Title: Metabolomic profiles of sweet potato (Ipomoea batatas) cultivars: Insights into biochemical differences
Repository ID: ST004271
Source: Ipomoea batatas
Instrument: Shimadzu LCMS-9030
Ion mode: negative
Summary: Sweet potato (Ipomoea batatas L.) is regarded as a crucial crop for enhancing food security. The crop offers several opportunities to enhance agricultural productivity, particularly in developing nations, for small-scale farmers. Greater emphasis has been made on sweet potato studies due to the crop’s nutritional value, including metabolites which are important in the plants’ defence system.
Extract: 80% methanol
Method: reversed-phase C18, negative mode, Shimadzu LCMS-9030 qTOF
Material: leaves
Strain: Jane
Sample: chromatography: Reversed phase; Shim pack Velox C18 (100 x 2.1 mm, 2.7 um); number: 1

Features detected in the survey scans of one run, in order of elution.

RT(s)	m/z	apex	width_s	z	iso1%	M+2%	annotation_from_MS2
525	480.3106	4.1e3	11	-	-	-	C23H47NO7P-
533	473.2835	2.5e4	8	1	33	-
533	409.3118	2.9e4	4	1	33	5
535	709.3373	4.5e3	9	1	49	-
537	605.2782	2.4e4	5	1	45	11
537	475.2849	4.8e3	14	-	-	-
541	431.3174	6.0e4	7	1	30	-
545	683.4672	4.4e3	78	-	-	-	C38H69O8P [M-H]-
551	661.2772	5.1e3	90	-	-	-
552	457.3331	6.6e3	6	-	-	-
553	685.4822	4.4e3	72	-	-	-	C38H70O8P-
556	535.3866	4.2e3	146	-	-	-
556	831.5050	5.5e3	37	-	-	-
558	619.4230	8.3e3	9	-	-	-
561	387.2910	2.3e4	6	1	28	-
565	355.3221	7.3e3	8	-	-	-
571	756.5291	3.9e3	6	1	51	16
573	413.3069	5.8e3	7	1	32	-
574	607.4226	5.6e3	10	-	-	-
594	451.2836	5.3e3	13	1	27	-
601	622.4419	6.4e3	11	1	27	-
602	621.4383	1.6e4	10	-	-	-
602	611.4096	7.8e3	9	-	-	-
608	983.5881	9.0e3	7	-	-	-
608	973.5533	4.9e3	7	-	-	-
608	981.5815	4.2e4	7	-	-	-
609	935.5757	5.7e3	7	1	60	-
609	982.5850	2.4e4	8	-	-	-
609	971.5525	9.5e3	7	1	56	-
613	585.3300	6.6e3	10	1	52	32
620	844.4905	2.2e4	13	-	-	-
620	749.5187	1.5e4	14	-	-	-
621	751.5167	5.9e3	13	-	-	-
621	810.5162	4.2e3	13	1	41	-
621	712.5385	2.9e4	13	1	48	-	C40H74NO9-
621	845.4932	1.3e4	13	1	43	12
621	758.5442	7.4e4	14	1	44	13	C41H76NO11-
621	748.5154	3.4e4	14	-	-	-	C40H75NO9 [M+Cl]-
621	750.5147	1.5e4	13	-	-	-
622	826.5319	5.7e3	14	-	-	-
635	819.5279	4.2e3	7	-	-	-
705	146.9383	7.4e3	30	-	-	-
706	336.8591	7.5e3	19	-	-	-
707	308.8640	9.5e3	20	-	-	-
708	190.9283	1.1e4	32	-	-	-
